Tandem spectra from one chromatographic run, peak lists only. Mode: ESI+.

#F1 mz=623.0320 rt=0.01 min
strong (>30%): 477.985 540.004 558.015 623.032
medium (5-30%): 289.931 331.944 351.950 393.963 413.970 415.965 455.982 457.977 475.989 541.006
weak (<5%): 269.923 290.915 291.926 329.947 349.955 353.946 373.956 395.960 478.983

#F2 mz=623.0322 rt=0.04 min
strong (>30%): 477.986 540.004 558.015 623.032
medium (5-30%): 289.931 331.944 351.951 393.964 413.971 415.966 455.983 457.979 475.990 541.007
weak (<5%): 269.923 290.916 329.948 353.947 373.956 478.982 559.019

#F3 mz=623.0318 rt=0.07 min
strong (>30%): 477.986 540.004 558.015 623.032
medium (5-30%): 289.930 290.915 331.944 351.951 353.947 393.964 413.970 415.966 455.983 457.979 475.990 541.006
weak (<5%): 125.966 269.923 291.928 329.947 333.940 373.957 395.960 478.982

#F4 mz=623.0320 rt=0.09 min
strong (>30%): 477.985 540.004 623.032
medium (5-30%): 289.931 331.944 351.950 353.947 393.963 413.971 415.966 455.982 457.978 475.990 541.006 558.015
weak (<5%): 125.965 269.924 287.935 291.926 333.938 395.959 478.984 559.019

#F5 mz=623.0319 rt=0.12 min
strong (>30%): 477.986 540.004 623.032
medium (5-30%): 289.931 331.944 351.951 393.964 413.971 415.967 455.982 457.979 475.989 541.006 558.015
weak (<5%): 125.966 269.923 290.915 353.947 373.957 478.983

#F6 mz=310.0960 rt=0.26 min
strong (>30%): 238.070 282.063 310.096
medium (5-30%): 182.040 210.037 210.073 239.074 283.067
weak (<5%): 211.041 211.077

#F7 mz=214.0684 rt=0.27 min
strong (>30%): 186.035 214.069
medium (5-30%): 90.872 130.040 131.905 149.917 158.036 184.020 202.032 212.052
weak (<5%): 97.907 108.886 132.057 156.022 156.059 184.054 185.022 186.069 187.038 198.034 203.034

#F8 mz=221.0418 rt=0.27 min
strong (>30%): 108.040 185.062 186.068
medium (5-30%): 107.032 108.017 109.024 109.042 159.056 169.045 170.050 187.071 192.082 221.041
weak (<5%): 143.036 148.056 158.048 164.085 168.040

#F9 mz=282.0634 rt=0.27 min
strong (>30%): 108.016 124.061 125.063 155.988 204.025 205.027 238.070
medium (5-30%): 92.019 93.022 109.020 122.045 123.050 156.992 157.985 182.039 186.013 187.016 188.010 206.023 210.037 210.072 213.096 214.098 239.074 280.080 282.063
weak (<5%): 95.031 211.078

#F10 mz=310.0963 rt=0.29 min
strong (>30%): 238.070 282.063 310.096
medium (5-30%): 182.040 210.037 210.073 239.074 283.067
weak (<5%): 211.041 211.076

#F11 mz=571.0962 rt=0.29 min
strong (>30%): 301.061
medium (5-30%): 155.988 285.008 287.005 293.002 294.172 302.064 303.060
weak (<5%): 108.016 226.010 279.078 292.157 294.003 296.080

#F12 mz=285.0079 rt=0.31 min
strong (>30%): 92.019 108.016 155.988
medium (5-30%): 109.019 110.032 129.991
weak (<5%): 65.004 80.017 93.022 131.988 156.992 157.985

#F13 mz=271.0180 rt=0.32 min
strong (>30%): 92.019 108.016 155.988
medium (5-30%): 65.004 109.019 110.032 116.000
weak (<5%): 93.022 96.015 156.993

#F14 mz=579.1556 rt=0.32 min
strong (>30%): 301.061 311.070
medium (5-30%): 155.989 156.053 302.064 303.059 310.098
weak (<5%): 226.009 293.002 312.074

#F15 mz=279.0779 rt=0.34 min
strong (>30%): 91.023 105.041 117.043 155.063 179.064 191.066 205.082 218.092 233.116
medium (5-30%): 92.021 108.016 115.026 118.047 124.061 129.044 141.045 155.989 178.057 180.068 192.071 193.081 203.067 204.025 204.074 206.086 217.084 219.095 234.120

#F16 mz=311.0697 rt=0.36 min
strong (>30%): 108.016 155.988 156.054 238.070
medium (5-30%): 92.019 154.038 155.046 157.057 173.037 182.040 210.037 210.073 218.006 239.074 245.088 282.063 283.067 311.070
weak (<5%): 109.020 127.024 141.029 156.992 211.040 230.063

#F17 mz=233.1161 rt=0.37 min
strong (>30%): 91.023 117.043 178.057 191.066 203.067 204.074 205.082 217.083 218.091 233.117
medium (5-30%): 103.026 105.042 115.027 129.044 141.046 153.047 155.063 165.048 179.062 189.050 190.058 192.072 193.081 202.060 215.068 216.075 219.095 231.100

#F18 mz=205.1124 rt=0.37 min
strong (>30%): 202.059 203.066
medium (5-30%): 129.045 165.048 178.057 179.064 189.050 190.057 191.063
weak (<5%): 127.030 128.036 145.040 155.037 177.051 178.099 192.076

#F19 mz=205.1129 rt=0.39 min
strong (>30%): 202.059 203.067
medium (5-30%): 127.028 165.048 178.058 189.050 190.058 191.061
weak (<5%): 128.043 155.038 179.063 192.072

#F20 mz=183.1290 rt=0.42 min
strong (>30%): 72.048
medium (5-30%): 71.896 73.049 97.940 113.937 114.933 116.944 118.915 141.933 176.959

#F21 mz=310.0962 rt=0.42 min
strong (>30%): 238.070 282.063 310.096
medium (5-30%): 182.039 210.037 210.073 212.052 239.074 240.086 283.066 284.078
weak (<5%): 156.054 211.040 211.077

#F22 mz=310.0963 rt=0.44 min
strong (>30%): 238.070 282.063 310.096
medium (5-30%): 182.039 210.037 210.074 239.074 240.086 283.067 284.077
weak (<5%): 156.054 211.041 211.075 212.053

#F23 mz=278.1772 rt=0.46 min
strong (>30%): 91.023 105.041 117.043 155.062 178.057 179.065 191.066 204.074 205.082 218.092 233.116 278.178
medium (5-30%): 84.049 103.025 115.027 118.046 129.044 141.046 153.046 180.068 190.057 192.071 193.081 203.067 206.087 217.083 219.094 234.120

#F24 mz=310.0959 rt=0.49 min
strong (>30%): 238.071 282.063 310.096
medium (5-30%): 182.039 210.037 210.073 239.073 283.067
weak (<5%): 211.042 211.077 236.055

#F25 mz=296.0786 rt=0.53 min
strong (>30%): 236.056 296.080
medium (5-30%): 168.064 194.931 200.051 237.060 268.046 268.089

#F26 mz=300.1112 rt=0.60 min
strong (>30%): 268.083
medium (5-30%): 184.092 212.089 269.087 286.094
weak (<5%): 213.093

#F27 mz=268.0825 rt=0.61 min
strong (>30%): 184.092 212.089 268.083
medium (5-30%): 185.094
weak (<5%): 142.052 183.084 196.091 213.093

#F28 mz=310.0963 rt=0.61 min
strong (>30%): 210.038 238.070 282.063 310.096
medium (5-30%): 182.040 210.073 239.074 268.082 283.068
weak (<5%): 156.059 183.044 211.076

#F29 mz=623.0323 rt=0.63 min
strong (>30%): 477.985 540.004 623.032
medium (5-30%): 322.094 323.097 331.943 351.952 393.964 413.970 415.967 455.982 475.990 541.008 558.015
weak (<5%): 289.931 457.978

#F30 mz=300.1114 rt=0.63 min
strong (>30%): 268.083
medium (5-30%): 184.092 212.089 269.086 286.095

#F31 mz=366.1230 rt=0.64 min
strong (>30%): 366.123
medium (5-30%): 338.095
weak (<5%): 123.091 284.279 323.103 334.090

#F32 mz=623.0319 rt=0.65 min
strong (>30%): 477.985 540.004 623.032
medium (5-30%): 322.095 331.943 351.951 393.964 413.970 415.966 455.983 475.990 541.007 558.015
weak (<5%): 289.931 353.948 457.980

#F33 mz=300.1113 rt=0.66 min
strong (>30%): 268.083
medium (5-30%): 184.093 212.089 269.088 286.095

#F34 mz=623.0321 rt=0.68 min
strong (>30%): 477.985 540.004 623.032
medium (5-30%): 289.932 331.943 351.951 393.964 413.970 415.966 455.983 457.980 475.989 541.007 558.015
weak (<5%): 287.935 329.947 333.940 353.945 373.956 395.960 478.985 559.019

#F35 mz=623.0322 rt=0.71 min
strong (>30%): 477.986 540.004 558.015 623.031
medium (5-30%): 289.931 331.944 351.951 393.964 413.970 415.965 455.983 457.979 475.990 541.007
weak (<5%): 287.934 290.915 333.939 353.947 373.956 395.959

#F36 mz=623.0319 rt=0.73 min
strong (>30%): 477.985 540.004 558.015 623.031
medium (5-30%): 289.930 331.944 351.950 393.964 413.970 415.966 455.983 457.979 475.989 541.007
weak (<5%): 287.935 290.915 291.926 329.949 353.946 395.958 478.983

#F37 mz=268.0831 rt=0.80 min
strong (>30%): 184.092 212.089 268.083
medium (5-30%): 185.095 213.093
weak (<5%): 156.058 196.093 240.086

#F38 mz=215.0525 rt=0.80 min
strong (>30%): 184.092 212.089
medium (5-30%): 72.903 102.978 113.936 120.991 131.904 131.949 149.917 185.096 190.028 213.094
weak (<5%): 84.927 84.963 90.871 130.911 139.000 204.045

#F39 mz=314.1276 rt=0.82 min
strong (>30%): 268.083
medium (5-30%): 212.089 269.086 286.095
weak (<5%): 184.092

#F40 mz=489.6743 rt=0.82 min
strong (>30%): 328.091 333.102 342.108
medium (5-30%): 268.083 314.075 319.086 343.111 489.674
weak (<5%): 329.094 334.104 344.104 388.099

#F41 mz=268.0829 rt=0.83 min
strong (>30%): 184.092 212.089 268.083
medium (5-30%): 185.095 213.092
weak (<5%): 156.058 196.093 240.086

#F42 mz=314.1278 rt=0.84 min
strong (>30%): 268.083
medium (5-30%): 212.090 269.087 286.095
weak (<5%): 184.092

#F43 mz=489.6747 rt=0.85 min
strong (>30%): 342.108
medium (5-30%): 268.084 314.076 319.087 328.092 333.103 343.111 489.674
weak (<5%): 329.095 334.104 344.106

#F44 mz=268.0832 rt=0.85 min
strong (>30%): 184.092 212.089 268.083
medium (5-30%): 185.095 213.093
weak (<5%): 156.057 196.094 240.087

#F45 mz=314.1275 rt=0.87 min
strong (>30%): 268.083
medium (5-30%): 212.089 269.086 286.095
weak (<5%): 184.092

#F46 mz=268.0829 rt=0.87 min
strong (>30%): 184.092 212.089 268.083
medium (5-30%): 185.096 213.093
weak (<5%): 156.058 196.094 240.087

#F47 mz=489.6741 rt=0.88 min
strong (>30%): 328.092 342.108
medium (5-30%): 268.082 314.075 319.087 333.103 343.111 489.674
weak (<5%): 329.095 334.103 344.105 388.099

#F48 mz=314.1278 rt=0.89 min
strong (>30%): 268.083
medium (5-30%): 212.089 269.086 286.095
weak (<5%): 184.092

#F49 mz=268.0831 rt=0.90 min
strong (>30%): 184.092 212.089 268.083
medium (5-30%): 185.095 213.093
weak (<5%): 156.058 196.094 240.087

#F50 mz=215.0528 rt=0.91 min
strong (>30%): 90.873 131.904 149.916 162.069 184.092 190.067 212.090
medium (5-30%): 84.930 84.963 92.869 102.977 120.991 151.912 213.090

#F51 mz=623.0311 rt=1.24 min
strong (>30%): 477.985 540.004 558.015 623.032
medium (5-30%): 289.931 331.943 351.951 393.964 413.970 415.966 455.983 457.979 475.990 541.006
weak (<5%): 269.924 287.935 290.916 329.948 353.946 395.959 478.985 559.017

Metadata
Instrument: impact HD
Study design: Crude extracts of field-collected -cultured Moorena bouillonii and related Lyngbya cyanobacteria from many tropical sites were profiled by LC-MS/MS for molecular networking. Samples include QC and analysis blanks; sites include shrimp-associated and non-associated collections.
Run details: run type: pooled QC
Dataset: Moorena bouillonii extracts
